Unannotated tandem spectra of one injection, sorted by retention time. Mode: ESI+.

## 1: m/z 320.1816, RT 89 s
{257.1332, 100}
{256.1296, 20}
{225.1085, 15}
{224.1045, 7}
{214.1278, 4}
{126.0809, 4}
{101.9180, 4}
{98.0608, 6}
{67.0354, 4}
{52.0771, 5}

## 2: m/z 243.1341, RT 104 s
{243.1343, 100}
{226.1804, 14}
{211.1080, 39}
{179.0818, 12}
{170.1178, 6}
{168.1021, 11}
{130.0865, 35}
{128.0708, 30}
{114.0552, 6}
{88.0401, 4}

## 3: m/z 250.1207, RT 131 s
{212.8963, 13}
{189.1045, 100}
{163.8263, 5}
{123.9944, 5}
{98.9851, 17}
{98.9818, 5}
{85.0916, 4}
{71.0497, 9}

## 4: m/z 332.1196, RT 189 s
{299.0647, 20}
{298.3493, 5}
{261.0434, 5}
{223.0640, 100}
{66.9975, 5}
{56.0265, 5}

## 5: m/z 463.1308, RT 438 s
{359.0312, 9}
{355.0702, 40}
{299.0624, 100}
{285.0120, 13}
{281.0522, 12}
{225.0450, 24}
{223.0639, 99}
{210.2151, 41}
{167.0570, 22}
{149.0459, 9}

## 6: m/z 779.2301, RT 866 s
{499.1593, 6}
{360.0320, 10}
{359.0320, 8}
{358.0712, 8}
{357.0715, 12}
{356.0735, 11}
{355.0710, 6}
{299.0639, 7}
{185.0782, 11}
{184.0736, 100}

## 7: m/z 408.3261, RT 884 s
{408.3268, 100}
{397.8036, 5}
{253.2990, 6}
{223.9088, 5}
{156.9666, 6}
{138.9748, 5}
{138.8270, 5}
{89.0605, 7}
{79.0034, 4}
{60.0031, 5}

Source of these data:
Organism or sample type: Komagataella phaffii
Acquired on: Q Exactive HF
Preparation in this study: Reverse-phase Acquity HSS T3 column, 27 min gradient (ACN:H2O with IPA:ACN, ammonium formate, formic acid); Q Exactive HF, data-dependent MS/MS with inclusion lists, positive mode.
Extract: lipid extract
Method: reverse phase C18 (HSS T3), positive mode, Q Exactive HF
Dataset: Komagataella phaffii lipids RP 27min
